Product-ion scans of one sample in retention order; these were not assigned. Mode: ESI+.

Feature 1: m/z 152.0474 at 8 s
|| mz || RelativeIntensity ||
|| 58.0656 || 18 ||
|| 59.0735 || 33 ||
|| 92.9497 || 3 ||
|| 100.0245 || 12 ||
|| 105.0034 || 7 ||
|| 111.9684 || 11 ||
|| 118.0350 || 3 ||
|| 128.0194 || 19 ||
|| 129.9789 || 6 ||
|| 152.0475 || 100 ||

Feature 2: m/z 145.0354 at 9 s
|| mz || RelativeIntensity ||
|| 56.9653 || 4 ||
|| 84.9599 || 100 ||
|| 99.0442 || 7 ||
|| 102.9704 || 25 ||
|| 120.9809 || 11 ||
|| 121.9664 || 10 ||
|| 122.0194 || 37 ||

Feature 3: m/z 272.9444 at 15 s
|| mz || RelativeIntensity ||
|| 70.0654 || 5 ||
|| 84.0810 || 5 ||
|| 90.9767 || 100 ||
|| 114.0663 || 12 ||
|| 135.9774 || 4 ||
|| 183.1129 || 9 ||
|| 204.9574 || 8 ||
|| 213.1235 || 5 ||
|| 214.0066 || 17 ||

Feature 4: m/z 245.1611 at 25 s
|| mz || RelativeIntensity ||
|| 70.0655 || 75 ||
|| 84.0810 || 67 ||
|| 86.0966 || 77 ||
|| 113.0345 || 49 ||
|| 116.0707 || 62 ||
|| 132.0657 || 68 ||
|| 158.0927 || 39 ||
|| 186.1128 || 40 ||
|| 200.1279 || 34 ||
|| 245.1593 || 100 ||

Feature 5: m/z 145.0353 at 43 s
|| mz || RelativeIntensity ||
|| 56.9653 || 4 ||
|| 84.9599 || 100 ||
|| 86.0966 || 7 ||
|| 97.0077 || 6 ||
|| 99.0441 || 8 ||
|| 102.9704 || 25 ||
|| 120.9810 || 13 ||
|| 121.9663 || 10 ||
|| 122.0194 || 63 ||

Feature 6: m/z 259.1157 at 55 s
|| mz || RelativeIntensity ||
|| 72.0813 || 8 ||
|| 84.0810 || 13 ||
|| 86.0919 || 7 ||
|| 86.0965 || 24 ||
|| 129.0652 || 7 ||
|| 150.0617 || 7 ||
|| 259.1150 || 100 ||

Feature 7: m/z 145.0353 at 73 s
|| mz || RelativeIntensity ||
|| 84.9598 || 100 ||
|| 97.0077 || 4 ||
|| 99.0442 || 8 ||
|| 102.9703 || 27 ||
|| 120.9810 || 13 ||
|| 121.9662 || 7 ||
|| 122.0193 || 62 ||

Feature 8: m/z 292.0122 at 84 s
|| mz || RelativeIntensity ||
|| 84.0808 || 4 ||
|| 188.0712 || 10 ||
|| 205.0954 || 3 ||
|| 210.1591 || 3 ||
|| 220.0295 || 6 ||
|| 232.9291 || 4 ||
|| 236.0231 || 11 ||
|| 238.0386 || 15 ||
|| 264.0179 || 31 ||
|| 282.0281 || 100 ||

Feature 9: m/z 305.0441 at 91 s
|| mz || RelativeIntensity ||
|| 70.0658 || 3 ||
|| 84.0810 || 4 ||
|| 238.0398 || 19 ||
|| 253.8787 || 5 ||
|| 256.0499 || 12 ||
|| 264.0180 || 79 ||
|| 282.0283 || 100 ||

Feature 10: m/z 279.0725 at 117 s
|| mz || RelativeIntensity ||
|| 84.0810 || 9 ||
|| 149.0238 || 7 ||
|| 164.0456 || 45 ||
|| 180.0405 || 45 ||
|| 196.1450 || 9 ||
|| 204.0446 || 9 ||
|| 208.0362 || 34 ||
|| 233.0673 || 100 ||
|| 261.0612 || 15 ||
|| 279.0695 || 56 ||

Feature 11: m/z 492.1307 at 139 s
|| mz || RelativeIntensity ||
|| 70.0655 || 25 ||
|| 86.0966 || 5 ||
|| 146.0692 || 4 ||
|| 214.0477 || 10 ||
|| 263.1393 || 17 ||
|| 264.1430 || 5 ||
|| 301.0728 || 100 ||
|| 302.0756 || 8 ||
|| 325.1332 || 6 ||
|| 343.1433 || 8 ||

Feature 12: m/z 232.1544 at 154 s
|| mz || RelativeIntensity ||
|| 62.0606 || 11 ||
|| 70.0656 || 29 ||
|| 72.0813 || 10 ||
|| 84.0810 || 21 ||
|| 86.0968 || 10 ||
|| 186.0917 || 23 ||
|| 196.1333 || 67 ||
|| 208.9556 || 7 ||
|| 209.0392 || 13 ||
|| 214.1451 || 100 ||

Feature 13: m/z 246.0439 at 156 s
|| mz || RelativeIntensity ||
|| 84.0810 || 3 ||
|| 86.0966 || 6 ||
|| 133.1012 || 3 ||
|| 147.1172 || 5 ||
|| 193.1227 || 7 ||
|| 205.0175 || 21 ||
|| 223.0282 || 100 ||
|| 224.0318 || 4 ||
|| 241.0386 || 56 ||

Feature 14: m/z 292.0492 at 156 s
|| mz || RelativeIntensity ||
|| 86.0968 || 7 ||
|| 205.0157 || 12 ||
|| 209.0395 || 8 ||
|| 211.0349 || 30 ||
|| 223.0282 || 100 ||
|| 241.0387 || 96 ||
|| 247.0548 || 8 ||
|| 251.0231 || 12 ||
|| 259.0492 || 10 ||
|| 270.0716 || 9 ||

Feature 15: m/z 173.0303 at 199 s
|| mz || RelativeIntensity ||
|| 97.0076 || 4 ||
|| 99.0033 || 10 ||
|| 107.9503 || 3 ||
|| 122.0194 || 65 ||
|| 125.9609 || 6 ||
|| 130.9666 || 6 ||
|| 132.0038 || 20 ||
|| 148.9772 || 18 ||
|| 150.0144 || 100 ||

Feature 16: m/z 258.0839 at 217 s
|| mz || RelativeIntensity ||
|| 95.0492 || 20 ||
|| 107.0492 || 23 ||
|| 123.0442 || 100 ||
|| 124.0476 || 14 ||
|| 135.0442 || 14 ||
|| 137.0236 || 7 ||
|| 163.0392 || 51 ||
|| 164.0425 || 8 ||
|| 258.0851 || 15 ||

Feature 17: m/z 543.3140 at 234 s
|| mz || RelativeIntensity ||
|| 70.0653 || 6 ||
|| 80.0969 || 5 ||
|| 84.0809 || 6 ||
|| 86.0964 || 10 ||
|| 120.0807 || 6 ||
|| 130.9938 || 5 ||
|| 171.0562 || 11 ||
|| 347.2918 || 6 ||
|| 543.3141 || 100 ||

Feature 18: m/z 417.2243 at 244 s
|| mz || RelativeIntensity ||
|| 69.0703 || 5 ||
|| 86.0967 || 5 ||
|| 93.0706 || 4 ||
|| 99.0809 || 5 ||
|| 102.0913 || 5 ||
|| 109.1015 || 4 ||
|| 130.0854 || 4 ||
|| 145.1014 || 4 ||
|| 399.2141 || 9 ||
|| 417.2246 || 100 ||

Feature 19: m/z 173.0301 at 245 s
|| mz || RelativeIntensity ||
|| 86.0965 || 3 ||
|| 99.0031 || 8 ||
|| 122.0193 || 62 ||
|| 125.9613 || 4 ||
|| 130.0395 || 4 ||
|| 130.9668 || 5 ||
|| 132.0036 || 20 ||
|| 148.9771 || 13 ||
|| 150.0143 || 100 ||

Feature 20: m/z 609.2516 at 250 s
|| mz || RelativeIntensity ||
|| 180.1022 || 58 ||
|| 303.1711 || 9 ||
|| 411.2199 || 41 ||
|| 429.2321 || 68 ||
|| 430.2316 || 9 ||
|| 447.2422 || 100 ||
|| 448.2472 || 8 ||
|| 527.2015 || 38 ||
|| 545.2094 || 58 ||
|| 563.2222 || 40 ||

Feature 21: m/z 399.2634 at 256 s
|| mz || RelativeIntensity ||
|| 67.9059 || 3 ||
|| 70.0655 || 3 ||
|| 71.0858 || 5 ||
|| 93.0702 || 3 ||
|| 111.0439 || 3 ||
|| 129.0549 || 4 ||
|| 147.0659 || 4 ||
|| 168.1025 || 4 ||
|| 381.2553 || 3 ||
|| 399.2671 || 100 ||

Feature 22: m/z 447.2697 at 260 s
|| mz || RelativeIntensity ||
|| 74.0715 || 13 ||
|| 81.0701 || 7 ||
|| 86.0964 || 9 ||
|| 93.0697 || 8 ||
|| 114.0663 || 6 ||
|| 133.1009 || 8 ||
|| 203.8105 || 7 ||
|| 230.0164 || 6 ||
|| 266.1736 || 6 ||
|| 447.2742 || 100 ||

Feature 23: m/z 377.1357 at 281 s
|| mz || RelativeIntensity ||
|| 72.0811 || 5 ||
|| 86.0965 || 12 ||
|| 93.0700 || 4 ||
|| 95.0853 || 5 ||
|| 107.0852 || 4 ||
|| 131.0857 || 5 ||
|| 137.0462 || 8 ||
|| 257.0787 || 4 ||
|| 359.2185 || 6 ||
|| 377.1364 || 100 ||

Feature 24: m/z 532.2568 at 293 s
|| mz || RelativeIntensity ||
|| 184.9702 || 3 ||
|| 445.2275 || 23 ||
|| 463.2371 || 100 ||
|| 464.2413 || 11 ||
|| 481.2481 || 59 ||
|| 501.7881 || 3 ||
|| 509.2391 || 3 ||

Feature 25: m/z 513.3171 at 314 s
|| mz || RelativeIntensity ||
|| 56.9984 || 4 ||
|| 143.9835 || 4 ||
|| 150.9073 || 4 ||
|| 165.0912 || 5 ||
|| 223.1074 || 4 ||
|| 311.1903 || 4 ||
|| 327.1931 || 15 ||
|| 445.8260 || 4 ||
|| 513.3125 || 100 ||

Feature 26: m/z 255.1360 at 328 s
|| mz || RelativeIntensity ||
|| 84.0809 || 37 ||
|| 128.0705 || 7 ||
|| 130.0862 || 17 ||
|| 192.1018 || 16 ||
|| 214.1110 || 10 ||
|| 223.1170 || 45 ||
|| 232.1222 || 100 ||
|| 232.9279 || 9 ||
|| 250.9380 || 6 ||
|| 255.1345 || 7 ||

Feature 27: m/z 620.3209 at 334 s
|| mz || RelativeIntensity ||
|| 123.0815 || 3 ||
|| 148.0049 || 3 ||
|| 162.1126 || 5 ||
|| 230.0425 || 100 ||
|| 413.2676 || 14 ||
|| 620.3181 || 21 ||

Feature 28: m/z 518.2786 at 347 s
|| mz || RelativeIntensity ||
|| 104.1069 || 12 ||
|| 172.9524 || 8 ||
|| 184.0738 || 14 ||
|| 413.2374 || 13 ||
|| 431.2462 || 56 ||
|| 435.1829 || 39 ||
|| 449.2588 || 100 ||
|| 450.2597 || 11 ||
|| 467.2669 || 8 ||
|| 478.2214 || 7 ||

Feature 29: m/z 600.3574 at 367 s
|| mz || RelativeIntensity ||
|| 127.0391 || 11 ||
|| 140.0683 || 15 ||
|| 192.0654 || 5 ||
|| 559.3311 || 22 ||
|| 577.3420 || 100 ||
|| 578.3452 || 12 ||
|| 595.3525 || 10 ||
|| 600.3601 || 4 ||

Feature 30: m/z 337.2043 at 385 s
|| mz || RelativeIntensity ||
|| 50.9448 || 2 ||
|| 110.1331 || 3 ||
|| 111.9531 || 3 ||
|| 232.9270 || 5 ||
|| 292.7587 || 3 ||
|| 319.1947 || 12 ||
|| 337.2045 || 100 ||

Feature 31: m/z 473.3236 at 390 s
|| mz || RelativeIntensity ||
|| 64.9778 || 12 ||
|| 145.8654 || 7 ||
|| 200.9525 || 8 ||
|| 251.0878 || 8 ||
|| 254.0239 || 8 ||
|| 295.1284 || 8 ||
|| 298.0761 || 6 ||
|| 377.1989 || 8 ||
|| 473.3237 || 100 ||

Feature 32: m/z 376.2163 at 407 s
|| mz || RelativeIntensity ||
|| 90.9766 || 19 ||
|| 105.0700 || 5 ||
|| 143.0574 || 4 ||
|| 151.0756 || 4 ||
|| 253.1110 || 15 ||
|| 269.1060 || 18 ||
|| 335.1892 || 54 ||
|| 337.1339 || 4 ||
|| 353.2007 || 100 ||
|| 354.2055 || 5 ||

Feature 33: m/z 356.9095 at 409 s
|| mz || RelativeIntensity ||
|| 90.9767 || 100 ||
|| 220.9349 || 52 ||
|| 288.9220 || 19 ||

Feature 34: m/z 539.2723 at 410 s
|| mz || RelativeIntensity ||
|| 107.9962 || 3 ||
|| 124.9383 || 5 ||
|| 198.9745 || 100 ||
|| 230.0205 || 4 ||
|| 270.8621 || 3 ||
|| 341.2068 || 4 ||
|| 447.2238 || 50 ||
|| 448.2290 || 4 ||
|| 512.1602 || 4 ||
|| 539.2704 || 19 ||

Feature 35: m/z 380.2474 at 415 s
|| mz || RelativeIntensity ||
|| 123.0444 || 11 ||
|| 321.2101 || 44 ||
|| 339.2212 || 100 ||
|| 340.2229 || 5 ||
|| 357.1917 || 4 ||
|| 357.2316 || 53 ||

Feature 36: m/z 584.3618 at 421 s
|| mz || RelativeIntensity ||
|| 84.9598 || 11 ||
|| 543.3364 || 20 ||
|| 561.3470 || 100 ||
|| 562.3491 || 18 ||
|| 579.3559 || 8 ||
|| 584.3630 || 9 ||

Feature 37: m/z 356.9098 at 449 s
|| mz || RelativeIntensity ||
|| 90.9767 || 100 ||
|| 220.9347 || 60 ||
|| 288.9226 || 19 ||

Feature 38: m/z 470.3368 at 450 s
|| mz || RelativeIntensity ||
|| 90.9767 || 2 ||
|| 129.9876 || 6 ||
|| 213.0884 || 2 ||
|| 321.2766 || 54 ||
|| 322.2778 || 8 ||
|| 456.2751 || 6 ||
|| 470.3371 || 100 ||

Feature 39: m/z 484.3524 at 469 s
|| mz || RelativeIntensity ||
|| 111.7237 || 3 ||
|| 164.2534 || 3 ||
|| 186.5625 || 4 ||
|| 303.0967 || 3 ||
|| 321.2762 || 54 ||
|| 484.3521 || 100 ||

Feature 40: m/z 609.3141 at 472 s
|| mz || RelativeIntensity ||
|| 90.9767 || 23 ||
|| 124.9380 || 7 ||
|| 158.9652 || 4 ||
|| 228.9534 || 4 ||
|| 269.0164 || 100 ||
|| 325.2110 || 7 ||
|| 447.2254 || 55 ||
|| 448.2305 || 4 ||
|| 517.7336 || 4 ||
|| 609.3143 || 13 ||

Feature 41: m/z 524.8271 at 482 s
|| mz || RelativeIntensity ||
|| 90.9767 || 11 ||
|| 96.9755 || 6 ||
|| 122.1315 || 6 ||
|| 184.8892 || 100 ||
|| 252.8761 || 82 ||
|| 262.9927 || 6 ||
|| 320.8658 || 40 ||
|| 433.7089 || 7 ||

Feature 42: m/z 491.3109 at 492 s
|| mz || RelativeIntensity ||
|| 64.9778 || 7 ||
|| 90.9767 || 33 ||
|| 102.0988 || 7 ||
|| 112.9971 || 7 ||
|| 183.0879 || 6 ||
|| 251.0465 || 7 ||
|| 339.0365 || 6 ||
|| 341.2436 || 13 ||
|| 363.1728 || 22 ||
|| 491.3100 || 100 ||

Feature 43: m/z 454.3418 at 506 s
|| mz || RelativeIntensity ||
|| 90.9766 || 4 ||
|| 136.9537 || 2 ||
|| 141.9107 || 2 ||
|| 172.0496 || 12 ||
|| 182.8939 || 4 ||
|| 275.8494 || 2 ||
|| 305.2804 || 7 ||
|| 325.9056 || 2 ||
|| 358.2827 || 2 ||
|| 454.3417 || 100 ||

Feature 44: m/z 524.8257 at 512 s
|| mz || RelativeIntensity ||
|| 90.9770 || 9 ||
|| 184.8893 || 100 ||
|| 185.8911 || 6 ||
|| 203.1762 || 7 ||
|| 240.8937 || 6 ||
|| 252.8763 || 95 ||
|| 320.8639 || 43 ||

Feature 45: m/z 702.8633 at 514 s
|| mz || RelativeIntensity ||
|| 65.0092 || 6 ||
|| 90.9766 || 63 ||
|| 158.9640 || 59 ||
|| 226.9523 || 100 ||
|| 351.1254 || 9 ||
|| 492.4202 || 8 ||
|| 519.6710 || 7 ||
|| 690.6528 || 8 ||

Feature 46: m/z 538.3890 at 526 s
|| mz || RelativeIntensity ||
|| 129.9874 || 13 ||
|| 228.1393 || 9 ||
|| 230.1549 || 7 ||
|| 258.1853 || 100 ||
|| 259.1880 || 5 ||
|| 286.2152 || 14 ||
|| 372.2546 || 29 ||
|| 384.2530 || 5 ||
|| 400.2859 || 91 ||
|| 401.2865 || 13 ||

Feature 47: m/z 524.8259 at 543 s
|| mz || RelativeIntensity ||
|| 79.0448 || 6 ||
|| 161.1158 || 7 ||
|| 184.8888 || 100 ||
|| 252.8765 || 76 ||
|| 320.8637 || 29 ||
|| 395.4571 || 7 ||

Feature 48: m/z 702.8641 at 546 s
|| mz || RelativeIntensity ||
|| 54.0476 || 5 ||
|| 90.9767 || 54 ||
|| 158.9645 || 50 ||
|| 226.9518 || 100 ||
|| 270.2600 || 7 ||
|| 461.6655 || 6 ||
|| 537.9484 || 7 ||
